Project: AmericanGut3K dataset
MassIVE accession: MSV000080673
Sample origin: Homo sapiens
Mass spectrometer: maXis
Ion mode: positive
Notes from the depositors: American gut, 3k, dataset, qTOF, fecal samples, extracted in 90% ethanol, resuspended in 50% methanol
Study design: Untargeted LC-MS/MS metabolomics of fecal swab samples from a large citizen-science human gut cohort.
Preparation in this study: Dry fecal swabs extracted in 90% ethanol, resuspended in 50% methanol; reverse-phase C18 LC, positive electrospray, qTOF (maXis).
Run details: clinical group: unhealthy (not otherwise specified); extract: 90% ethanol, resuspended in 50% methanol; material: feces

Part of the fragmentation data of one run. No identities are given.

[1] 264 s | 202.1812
• 90.053=2
• 134.982=2
• 138.972=3
• 156.178=2
• 159.117=3
• 174.188=33
• 177.981=2
• 184.172=15
• 202.182=100

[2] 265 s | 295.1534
• 141.071=7
• 177.095=7
• 209.136=8
• 231.176=10
• 233.132=8
• 235.122=10
• 236.140=9
• 237.140=6
• 259.129=7
• 277.080=7
• 278.171=7
• 293.138=7
• 293.169=9
• 295.154=100

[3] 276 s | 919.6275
• 120.086=15
• 213.165=12
• 262.002=13
• 279.941=13
• 413.321=19
• 453.298=12
• 469.276=21
• 471.303=100
• 472.317=21
• 489.315=26
• 677.984=14
• 688.845=11
• 701.753=11
• 887.366=16

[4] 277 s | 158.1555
• 135.972=5
• 151.977=3
• 158.155=100

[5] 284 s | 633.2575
• 121.104=11
• 133.090=10
• 271.148=14
• 299.142=41
• 342.197=16
• 413.738=14
• 505.312=14
• 507.765=10
• 596.359=17
• 625.921=10
• 626.315=15
• 631.315=16
• 631.399=10
• 633.255=100

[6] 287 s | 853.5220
• 319.025=4
• 387.252=5
• 392.273=3
• 409.236=31
• 410.241=7
• 431.226=4
• 445.287=3
• 463.328=5
• 467.203=5
• 467.276=100
• 468.283=37
• 469.305=4
• 812.444=4
• 853.529=6

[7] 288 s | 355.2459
• 84.081=4
• 123.041=5
• 135.081=4
• 135.116=4
• 162.011=5
• 177.128=5
• 191.129=4
• 194.128=4
• 205.064=5
• 216.150=5
• 307.189=4
• 346.049=5
• 353.204=5
• 355.247=100

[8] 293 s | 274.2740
• 88.074=9
• 97.101=10
• 98.948=11
• 132.985=8
• 153.130=11
• 165.133=8
• 171.133=7
• 217.102=7
• 227.258=7
• 228.199=8
• 233.961=9
• 257.278=9
• 272.264=8
• 274.276=100

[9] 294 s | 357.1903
• 96.893=7
• 113.097=5
• 133.104=5
• 182.111=6
• 188.080=5
• 189.045=4
• 237.100=4
• 238.225=6
• 245.158=5
• 291.221=4
• 307.232=4
• 314.170=9
• 337.072=4
• 357.189=100

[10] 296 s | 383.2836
• 171.139=100
• 172.142=9
• 365.256=10
• 366.256=4

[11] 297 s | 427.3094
• 89.061=2
• 133.084=3
• 171.139=100
• 172.142=12
• 408.310=2
• 409.279=17
• 410.287=2
• 427.309=3

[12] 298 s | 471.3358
• 133.086=3
• 147.118=3
• 171.139=100
• 172.142=11
• 303.219=2
• 453.306=13
• 454.304=4
• 469.208=6

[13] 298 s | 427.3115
• 89.061=3
• 127.115=2
• 171.138=100
• 172.143=11
• 409.280=12
• 410.285=3

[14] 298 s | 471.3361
• 89.061=3
• 133.086=4
• 171.139=100
• 172.142=9
• 453.307=19
• 454.311=3
• 469.200=2
• 471.337=3

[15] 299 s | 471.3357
• 89.061=3
• 133.087=4
• 171.139=100
• 172.141=12
• 453.304=14
• 454.311=6
• 471.338=3

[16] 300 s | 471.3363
• 89.060=4
• 133.088=3
• 171.139=100
• 172.143=9
• 177.114=2
• 453.306=18
• 454.312=5
• 471.336=2

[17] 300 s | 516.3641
• 89.061=5
• 133.086=5
• 171.139=100
• 172.142=13
• 497.333=17
• 498.336=6
• 514.358=20

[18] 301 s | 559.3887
• 89.061=4
• 133.087=7
• 171.139=100
• 172.142=12
• 177.114=2
• 541.358=22
• 542.361=8
• 559.389=17

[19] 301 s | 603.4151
• 89.061=3
• 133.087=4
• 171.139=100
• 172.143=8
• 177.113=2
• 585.387=9
• 586.395=2
• 603.412=15

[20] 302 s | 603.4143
• 89.061=9
• 133.086=6
• 171.139=100
• 172.143=12
• 177.113=3
• 585.384=22
• 586.388=4
• 603.416=24

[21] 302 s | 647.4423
• 89.060=6
• 133.087=7
• 171.139=100
• 172.142=6
• 629.413=9
• 630.414=5
• 647.443=15

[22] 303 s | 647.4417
• 89.060=8
• 133.086=7
• 171.139=100
• 172.142=11
• 177.112=4
• 215.164=2
• 221.142=2
• 629.411=21
• 630.416=7
• 644.011=3
• 647.442=27

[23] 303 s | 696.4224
• 146.132=2
• 171.138=4
• 172.140=4
• 213.169=2
• 215.172=2
• 551.299=3
• 552.298=2
• 676.274=2
• 693.068=2
• 693.357=3
• 696.423=100

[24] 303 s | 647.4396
• 89.060=6
• 133.087=6
• 171.139=100
• 172.144=7
• 177.115=3
• 629.410=19
• 630.414=5
• 647.442=32

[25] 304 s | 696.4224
• 133.084=2
• 172.141=2
• 551.306=3
• 692.452=1
• 696.423=100

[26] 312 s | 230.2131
• 149.070=6
• 150.069=8
• 158.162=6
• 189.117=7
• 202.214=31
• 220.866=5
• 230.213=100

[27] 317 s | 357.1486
• 116.073=7
• 131.094=11
• 169.884=7
• 183.120=6
• 265.160=7
• 295.191=6
• 310.275=5
• 314.661=5
• 321.228=9
• 324.175=5
• 332.212=8
• 332.318=7
• 341.247=9
• 357.145=100

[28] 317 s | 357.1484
• 113.025=7
• 189.161=6
• 213.081=9
• 226.847=10
• 249.052=6
• 309.237=11
• 314.195=9
• 332.847=11
• 333.153=7
• 337.238=7
• 339.347=9
• 350.029=10
• 355.255=14
• 357.146=100

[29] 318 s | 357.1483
• 92.057=7
• 135.027=8
• 153.090=5
• 189.134=5
• 250.229=6
• 256.128=5
• 258.059=8
• 312.215=5
• 314.200=6
• 333.300=7
• 337.251=6
• 349.882=7
• 355.255=15
• 357.150=100

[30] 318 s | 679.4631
• 87.048=4
• 118.095=3
• 145.102=3
• 190.127=3
• 335.166=9
• 345.160=3
• 351.164=3
• 357.156=3
• 370.151=5
• 492.308=5
• 498.896=4
• 643.335=4
• 677.406=6
• 679.464=100

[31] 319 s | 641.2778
• 95.088=9
• 119.078=7
• 143.089=9
• 199.150=31
• 259.169=11
• 313.270=8
• 341.174=8
• 519.245=14
• 521.244=11
• 579.272=13
• 581.257=28
• 636.308=6
• 639.300=28
• 641.282=100

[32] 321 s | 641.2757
• 145.102=14
• 155.088=11
• 185.154=11
• 199.148=20
• 200.152=11
• 259.176=21
• 313.271=19
• 476.835=12
• 519.256=16
• 580.283=16
• 581.250=24
• 639.254=13
• 639.302=100
• 641.282=84

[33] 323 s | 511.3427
• 95.047=10
• 117.069=10
• 161.094=11
• 187.152=11
• 247.170=17
• 260.000=14
• 389.196=26
• 391.209=12
• 449.218=39
• 508.398=11
• 509.229=100
• 509.310=11
• 509.383=14
• 511.335=79

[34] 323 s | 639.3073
• 99.081=18
• 119.086=19
• 152.057=16
• 199.150=26
• 259.172=19
• 285.845=13
• 313.270=20
• 314.278=15
• 399.215=16
• 519.267=13
• 559.274=13
• 579.284=20
• 637.389=14
• 639.300=100

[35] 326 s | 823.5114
• 121.066=5
• 177.111=5
• 199.146=6
• 337.098=7
• 352.342=6
• 440.084=5
• 493.328=7
• 511.340=100
• 512.349=27
• 513.357=5
• 791.783=5
• 819.513=7
• 821.519=18
• 821.565=8

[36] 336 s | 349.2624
• 81.071=8
• 95.087=13
• 109.102=4
• 149.095=3
• 151.149=16
• 199.172=100
• 200.174=15
• 211.173=5
• 271.192=13
• 285.263=3
• 291.191=3
• 303.266=2
• 331.264=17
• 332.261=3

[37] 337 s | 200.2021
• 85.093=3
• 87.047=4
• 88.068=2
• 89.078=2
• 97.102=2
• 116.930=3
• 131.127=3
• 144.141=3
• 156.076=3
• 163.153=3
• 177.012=3
• 181.157=3
• 182.171=2
• 200.203=100

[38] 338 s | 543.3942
• 89.060=5
• 133.086=3
• 177.113=3
• 199.170=100
• 200.174=14
• 525.364=15
• 526.366=5
• 543.394=8

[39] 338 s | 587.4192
• 89.061=6
• 133.088=6
• 177.114=2
• 199.170=100
• 200.175=15
• 569.392=13
• 570.399=4
• 584.275=4
• 587.421=14

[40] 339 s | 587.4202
• 89.060=3
• 133.086=7
• 177.111=2
• 199.170=100
• 200.174=15
• 201.173=2
• 569.392=27
• 570.395=6
• 584.277=4
• 587.419=20

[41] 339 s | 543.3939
• 89.061=3
• 133.086=3
• 199.170=100
• 200.174=14
• 525.365=14
• 526.369=3
• 543.393=7

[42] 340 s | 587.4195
• 89.061=3
• 133.086=4
• 177.111=3
• 199.170=100
• 200.174=14
• 569.391=23
• 570.392=9
• 584.281=3
• 585.276=3
• 587.417=21

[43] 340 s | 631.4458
• 89.060=4
• 133.086=8
• 177.111=2
• 199.171=100
• 200.174=13
• 613.415=13
• 614.422=4
• 631.447=19

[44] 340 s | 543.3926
• 89.059=3
• 133.088=3
• 199.171=100
• 200.174=10
• 525.363=13
• 526.371=3
• 543.393=8

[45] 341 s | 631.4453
• 89.061=8
• 133.087=3
• 177.115=3
• 199.170=100
• 200.174=13
• 201.176=2
• 613.415=14
• 614.416=5
• 631.445=17

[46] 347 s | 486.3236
• 98.060=7
• 155.010=10
• 166.056=19
• 208.065=15
• 258.996=8
• 313.275=100
• 314.278=17
• 315.282=10
• 384.289=6
• 401.174=7
• 419.178=25
• 437.189=20
• 442.190=6
• 449.265=7

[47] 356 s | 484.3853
• 89.061=29
• 133.086=30
• 177.110=9
• 185.191=5
• 221.137=5
• 273.245=8
• 326.304=8
• 327.202=22
• 328.202=9
• 340.293=17
• 467.355=100
• 468.361=22
• 469.368=6
• 484.388=60

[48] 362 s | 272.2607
• 81.074=13
• 173.154=8
• 208.898=10
• 212.207=10
• 212.246=14
• 217.192=7
• 225.219=11
• 230.248=100
• 231.250=22
• 235.192=12
• 244.881=8
• 254.288=9
• 270.309=10
• 272.258=30

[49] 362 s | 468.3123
• 95.084=12
• 96.087=11
• 146.072=13
• 174.112=15
• 175.124=12
• 213.186=11
• 224.126=12
• 229.193=13
• 327.287=100
• 328.275=13
• 353.158=30
• 407.255=13
• 466.290=19
• 468.306=50

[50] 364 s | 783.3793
• 89.062=18
• 169.102=15
• 419.278=11
• 481.288=19
• 543.290=17
• 602.340=12
• 663.337=12
• 723.357=25
• 779.382=21
• 780.389=17
• 781.391=90
• 781.469=19
• 781.515=20
• 783.383=100

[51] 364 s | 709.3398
• 112.878=8
• 171.119=9
• 221.139=9
• 277.220=9
• 297.240=9
• 409.230=16
• 469.257=18
• 530.275=8
• 589.297=11
• 626.384=8
• 649.309=18
• 651.337=8
• 706.431=9
• 709.347=100

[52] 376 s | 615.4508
• 89.060=5
• 133.087=7
• 177.114=3
• 227.202=100
• 228.205=15
• 597.421=12
• 598.424=5
• 615.450=13

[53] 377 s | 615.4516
• 89.060=5
• 133.086=7
• 177.113=4
• 227.202=100
• 228.205=16
• 597.423=17
• 598.424=6
• 615.451=20

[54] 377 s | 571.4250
• 89.061=4
• 133.086=5
• 177.113=3
• 227.202=100
• 228.205=15
• 553.395=14
• 554.397=5
• 571.426=10

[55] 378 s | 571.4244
• 89.060=4
• 133.086=5
• 177.113=2
• 227.202=100
• 228.205=17
• 553.395=15
• 554.398=5
• 571.425=10

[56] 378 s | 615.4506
• 89.061=5
• 133.087=5
• 177.113=3
• 227.202=100
• 228.205=15
• 597.420=13
• 598.424=4
• 615.450=13

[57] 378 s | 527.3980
• 89.060=3
• 133.086=4
• 227.202=100
• 228.205=15
• 509.368=17
• 510.372=6
• 527.399=6

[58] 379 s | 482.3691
• 133.087=3
• 227.202=100
• 228.205=16
• 465.343=13
• 466.348=3
• 482.367=7

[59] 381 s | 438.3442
• 114.092=3
• 160.098=14
• 227.202=100
• 228.205=13
• 421.315=11
• 422.319=4

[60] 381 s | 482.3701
• 89.061=4
• 133.087=3
• 227.202=100
• 228.204=13
• 465.344=14
• 466.349=3
• 482.367=9
